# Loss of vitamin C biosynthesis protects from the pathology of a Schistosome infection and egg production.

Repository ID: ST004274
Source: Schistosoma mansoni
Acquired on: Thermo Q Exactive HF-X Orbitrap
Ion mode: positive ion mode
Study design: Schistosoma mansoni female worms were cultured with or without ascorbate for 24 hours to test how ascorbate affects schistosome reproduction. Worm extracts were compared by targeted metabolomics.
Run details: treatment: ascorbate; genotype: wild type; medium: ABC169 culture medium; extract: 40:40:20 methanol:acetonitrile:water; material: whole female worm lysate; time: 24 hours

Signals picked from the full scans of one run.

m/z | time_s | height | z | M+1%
156.065 | 550 | 5.0e4 | - | -
471.999 | 551 | 2.4e5 | - | -
877.046 | 551 | 2.3e5 | 1 | 35
212.089 | 551 | 1.8e5 | - | -
506.012 | 551 | 1.4e5 | - | -
212.152 | 551 | 1.2e5 | - | -
95.085 | 551 | 9.6e4 | - | -
893.020 | 551 | 9.0e4 | - | -
899.026 | 551 | 8.4e4 | - | -
962.762 | 551 | 7.9e4 | - | -
83.049 | 551 | 6.7e4 | - | -
371.035 | 551 | 6.4e4 | - | -
166.097 | 551 | 4.4e4 | - | -
190.049 | 551 | 4.4e4 | - | -
194.153 | 551 | 4.3e4 | - | -
483.013 | 551 | 3.9e4 | - | -
688.065 | 552 | 9.5e4 | - | -
427.875 | 552 | 8.5e4 | - | -
365.206 | 552 | 6.2e4 | - | -
193.133 | 552 | 5.7e4 | - | -
431.043 | 552 | 5.2e4 | - | -
965.563 | 552 | 5.2e4 | - | -
168.068 | 552 | 5.2e4 | - | -
404.175 | 552 | 5.1e4 | - | -
94.065 | 552 | 4.8e4 | - | -
487.972 | 553 | 1.6e5 | - | -
710.046 | 553 | 1.2e5 | - | -
206.066 | 553 | 6.5e4 | - | -
452.022 | 553 | 5.8e4 | - | -
109.028 | 554 | 1.0e6 | - | -
262.139 | 554 | 1.6e5 | - | -
81.070 | 554 | 8.3e4 | - | -
165.065 | 554 | 4.2e4 | - | -
105.070 | 554 | 3.6e4 | - | -
81.033 | 555 | 1.5e5 | - | -
212.042 | 555 | 8.2e4 | - | -
212.038 | 555 | 8.1e4 | - | -
199.107 | 555 | 8.0e4 | - | -
428.096 | 555 | 7.9e4 | - | -
365.104 | 555 | 7.0e4 | - | -
166.050 | 555 | 4.5e4 | - | -
158.153 | 555 | 4.2e4 | - | -
152.070 | 555 | 3.8e4 | - | -
304.160 | 557 | 1.3e5 | - | -
116.048 | 557 | 8.0e4 | - | -
424.154 | 557 | 6.0e4 | - | -
155.154 | 557 | 5.1e4 | - | -
314.146 | 557 | 5.1e4 | - | -
299.060 | 557 | 3.9e4 | - | -
937.398 | 557 | 3.9e4 | - | -
637.303 | 557 | 3.3e4 | - | -
243.026 | 558 | 8.5e5 | - | -
315.079 | 558 | 4.9e5 | - | -
283.018 | 558 | 4.8e5 | - | -
261.036 | 558 | 4.0e5 | - | -
150.058 | 558 | 1.8e5 | - | -
290.145 | 558 | 1.5e5 | - | -
116.073 | 558 | 1.4e5 | - | -
963.259 | 558 | 9.4e4 | - | -
202.180 | 558 | 7.7e4 | - | -
352.116 | 558 | 5.8e4 | - | -
278.880 | 558 | 5.2e4 | - | -
267.107 | 558 | 4.8e4 | - | -
170.096 | 558 | 4.4e4 | - | -
176.092 | 558 | 4.0e4 | - | -
257.149 | 558 | 4.0e4 | - | -
373.228 | 559 | 1.1e5 | - | -
962.865 | 559 | 8.2e4 | - | -
140.069 | 559 | 6.0e4 | - | -
194.102 | 559 | 5.6e4 | - | -
322.076 | 559 | 5.2e4 | - | -
151.096 | 559 | 3.9e4 | - | -
142.948 | 560 | 2.4e5 | - | -
164.929 | 560 | 7.6e4 | - | -
262.906 | 560 | 7.3e4 | - | -
105.074 | 560 | 5.8e4 | - | -
100.039 | 560 | 5.5e4 | - | -
297.081 | 560 | 5.0e4 | - | -
313.028 | 561 | 1.8e5 | - | -
303.046 | 561 | 9.0e4 | - | -
276.154 | 561 | 6.7e4 | - | -
140.994 | 561 | 4.7e4 | - | -
139.038 | 561 | 3.8e4 | - | -
215.102 | 561 | 3.6e4 | - | -
219.005 | 562 | 4.8e5 | - | -
237.015 | 562 | 2.2e5 | - | -
273.036 | 562 | 1.5e5 | - | -
158.921 | 562 | 1.4e5 | - | -
449.075 | 562 | 1.1e5 | - | -
963.367 | 562 | 7.8e4 | - | -
329.003 | 562 | 7.6e4 | - | -
350.984 | 562 | 5.5e4 | - | -
427.093 | 563 | 6.0e5 | - | -
377.165 | 563 | 6.1e4 | - | -
156.072 | 565 | 9.3e4 | - | -
590.424 | 565 | 6.7e4 | - | -
136.112 | 565 | 4.8e4 | - | -
189.073 | 565 | 4.6e4 | - | -
269.107 | 565 | 3.4e4 | - | -
85.076 | 565 | 2.8e4 | - | -
189.123 | 565 | 2.6e4 | - | -
88.076 | 566 | 1.9e6 | - | -
370.073 | 566 | 8.7e4 | - | -
118.084 | 566 | 8.3e4 | - | -
602.238 | 566 | 7.3e4 | - | -
123.080 | 566 | 4.2e4 | - | -
117.066 | 566 | 3.3e4 | - | -
380.195 | 567 | 4.1e4 | - | -
156.040 | 568 | 9.2e4 | - | -
116.068 | 568 | 8.5e4 | - | -
616.253 | 568 | 7.0e4 | - | -
180.903 | 568 | 6.1e4 | - | -
174.895 | 568 | 5.6e4 | - | -
405.198 | 568 | 5.4e4 | - | -
121.065 | 568 | 5.0e4 | - | -
471.217 | 568 | 4.3e4 | - | -
207.017 | 568 | 4.1e4 | - | -
215.094 | 568 | 3.5e4 | - | -
234.076 | 569 | 5.7e5 | - | -
376.170 | 569 | 1.1e5 | - | -
172.152 | 569 | 1.1e5 | - | -
118.065 | 569 | 9.3e4 | - | -
89.079 | 569 | 7.2e4 | - | -
319.071 | 569 | 5.5e4 | - | -
465.143 | 569 | 5.4e4 | - | -
138.066 | 569 | 5.3e4 | - | -
104.992 | 569 | 5.0e4 | - | -
137.071 | 569 | 5.0e4 | - | -
165.065 | 569 | 4.3e4 | - | -
140.081 | 569 | 3.4e4 | - | -
77.869 | 569 | 2.3e4 | - | -
95.060 | 570 | 2.1e6 | - | -
304.078 | 570 | 8.3e4 | - | -
212.103 | 570 | 6.6e4 | - | -
239.148 | 570 | 6.3e4 | - | -
178.058 | 570 | 4.2e4 | - | -
178.992 | 572 | 8.6e4 | - | -
963.263 | 572 | 7.4e4 | - | -
83.049 | 572 | 6.1e4 | - | -
194.154 | 572 | 5.9e4 | - | -
123.080 | 572 | 5.6e4 | - | -
422.104 | 572 | 4.6e4 | - | -
151.096 | 572 | 4.6e4 | - | -
206.066 | 572 | 4.4e4 | - | -
150.112 | 572 | 3.5e4 | - | -
194.966 | 572 | 3.4e4 | - | -
210.997 | 572 | 2.8e4 | - | -
951.152 | 572 | 2.7e4 | - | -
116.094 | 573 | 7.0e4 | - | -
292.636 | 574 | 8.8e4 | - | -
170.095 | 574 | 7.4e4 | - | -
950.928 | 574 | 7.2e4 | - | -
316.082 | 574 | 5.8e4 | - | -
284.222 | 574 | 3.9e4 | - | -
104.070 | 575 | 1.9e6 | 1 | 3
584.263 | 575 | 1.4e5 | - | -
116.047 | 575 | 7.3e4 | - | -
75.100 | 575 | 6.7e4 | - | -
374.155 | 576 | 2.6e5 | - | -
298.992 | 576 | 2.4e5 | - | -
426.989 | 576 | 1.7e5 | - | -
560.107 | 576 | 1.3e5 | - | -
142.086 | 576 | 5.9e4 | - | -
448.116 | 576 | 5.3e4 | - | -
123.058 | 576 | 5.0e4 | - | -
554.075 | 576 | 4.8e4 | - | -
155.154 | 576 | 4.7e4 | - | -
402.020 | 577 | 1.1e5 | - | -
116.074 | 577 | 7.8e4 | - | -
963.161 | 577 | 7.4e4 | - | -
963.361 | 577 | 6.9e4 | - | -
190.107 | 577 | 6.8e4 | - | -
665.035 | 577 | 5.8e4 | - | -
346.046 | 577 | 5.4e4 | - | -
576.080 | 577 | 5.4e4 | - | -
420.317 | 577 | 4.1e4 | - | -
193.133 | 577 | 3.6e4 | - | -
293.137 | 577 | 3.0e4 | - | -
98.984 | 578 | 1.3e6 | - | -
152.056 | 578 | 7.7e5 | - | -
207.005 | 578 | 7.0e5 | - | -
538.125 | 578 | 6.3e5 | 1 | 20
261.036 | 578 | 4.3e5 | - | -
386.046 | 578 | 3.9e5 | 1 | 13
243.026 | 578 | 3.5e5 | - | -
140.010 | 578 | 3.0e5 | - | -
584.086 | 578 | 2.6e5 | 1 | 13
320.974 | 578 | 2.0e5 | - | -
201.983 | 578 | 1.5e5 | - | -
589.042 | 578 | 1.5e5 | - | -
85.028 | 578 | 1.4e5 | - | -
521.065 | 578 | 1.4e5 | - | -
156.080 | 578 | 1.3e5 | - | -
565.029 | 578 | 1.2e5 | - | -
118.089 | 578 | 1.1e5 | - | -
136.075 | 578 | 9.9e4 | - | -
408.028 | 578 | 7.4e4 | - | -
367.065 | 578 | 5.9e4 | - | -
154.044 | 578 | 5.9e4 | - | -
442.964 | 578 | 5.8e4 | - | -
